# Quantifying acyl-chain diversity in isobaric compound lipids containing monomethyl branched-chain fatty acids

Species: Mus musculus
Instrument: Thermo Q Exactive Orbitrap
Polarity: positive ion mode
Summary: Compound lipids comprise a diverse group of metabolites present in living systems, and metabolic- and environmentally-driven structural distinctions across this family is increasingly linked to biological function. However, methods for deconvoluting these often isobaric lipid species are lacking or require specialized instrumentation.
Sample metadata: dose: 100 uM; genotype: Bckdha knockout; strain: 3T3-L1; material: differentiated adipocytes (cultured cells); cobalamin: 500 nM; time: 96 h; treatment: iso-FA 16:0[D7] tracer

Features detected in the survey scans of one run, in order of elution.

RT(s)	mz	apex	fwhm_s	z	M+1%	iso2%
1035	902.8154	5.9e5	2	1	68	-
1035	825.6936	5.5e5	1	1	57	-
1035	827.7808	5.2e5	1	-	-	-
1035	808.7375	4.8e5	2	1	54	-
1035	831.8118	4.8e5	2	-	-	-
1035	433.3308	4.6e5	96	1	30	-
1035	855.7397	4.2e5	1	1	70	-
1035	872.7682	4.0e5	2	-	-	-
1035	890.8156	3.5e5	2	1	56	-
1035	906.8448	3.5e5	2	1	54	-
1035	549.4872	3.2e5	2	-	-	-
1038	848.7691	5.1e5	1	1	60	-
1038	822.7539	5.1e5	1	-	-	-
1038	850.7842	4.8e5	1	1	53	-
1038	820.7376	3.6e5	1	-	-	-
1045	848.7696	5.3e5	2	1	62	-
1045	850.7846	4.9e5	3	-	-	-
1045	822.7538	4.8e5	3	1	59	-
1045	820.7383	4.2e5	2	1	57	-
1046	850.2504	3.8e5	10	-	-	-
1057	822.7533	7.2e5	2	1	54	-
1057	848.7695	6.4e5	3	1	49	-
1057	800.5194	6.1e5	7	1	45	14
1057	850.7841	5.8e5	3	1	56	-
1057	820.7377	5.6e5	3	1	53	-
1057	728.5217	5.4e5	8	1	42	14
1060	401.4112	1.1e6	9	1	27	-
1060	822.7536	6.3e5	3	1	63	-
1060	848.7694	5.8e5	3	1	62	-
1060	820.7383	5.5e5	3	1	57	-
1060	850.7846	5.0e5	3	1	63	-
1063	822.7537	9.2e5	2	1	61	-
1063	850.7843	8.0e5	2	1	62	-
1063	820.7380	7.8e5	2	-	-	-
1063	824.7680	5.4e5	2	-	-	-
1063	876.8009	4.4e5	2	-	-	-
1065	470.3316	5.5e5	40	-	-	-
1067	874.7846	2.8e6	2	1	62	-
1067	794.7221	2.8e6	2	1	50	-
1067	818.7230	2.6e6	2	1	59	-
